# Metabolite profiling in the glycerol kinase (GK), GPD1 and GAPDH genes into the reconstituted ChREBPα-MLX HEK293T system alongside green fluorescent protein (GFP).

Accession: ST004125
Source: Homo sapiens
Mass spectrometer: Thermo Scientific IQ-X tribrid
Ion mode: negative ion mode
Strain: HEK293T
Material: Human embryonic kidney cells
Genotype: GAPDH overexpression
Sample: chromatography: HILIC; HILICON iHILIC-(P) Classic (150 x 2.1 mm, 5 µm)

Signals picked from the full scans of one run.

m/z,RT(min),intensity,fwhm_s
380.000,11.70,1.4e4,12
134.047,11.72,1.1e5,18
125.035,11.78,1.8e4,260
100.004,11.78,1.8e4,226
73.017,11.81,3.3e4,22
96.977,11.86,3.4e4,16
146.966,11.86,1.6e4,33
116.899,11.86,1.3e4,11
98.967,11.89,7.9e4,16
220.887,11.89,2.2e4,46
114.020,11.97,2.4e4,258
159.114,11.97,1.7e4,15
505.979,12.00,1.7e4,10
102.019,12.02,5.5e4,15
134.047,12.05,1.1e5,11
236.861,12.05,1.6e4,52
116.899,12.05,1.3e4,13
72.993,12.05,1.2e4,225
98.967,12.08,7.3e4,8
111.020,12.08,4.3e4,245
72.009,12.13,1.3e4,253
102.019,12.16,5.0e4,24
109.041,12.21,4.4e4,176
83.025,12.21,2.9e4,99
224.165,12.21,1.8e4,36
295.807,12.21,1.5e4,144
95.025,12.24,2.6e4,258
98.967,12.27,7.7e4,10
98.025,12.29,1.5e5,217
101.024,12.29,8.8e4,26
121.041,12.29,7.4e4,77
232.924,12.29,1.9e4,41
126.905,12.32,1.3e5,170
116.928,12.32,1.1e5,185
270.812,12.32,7.9e4,202
235.953,12.32,2.4e4,13
210.931,12.32,2.4e4,15
286.911,12.32,1.2e4,39
485.198,12.35,1.6e4,11
111.009,12.38,1.7e5,7
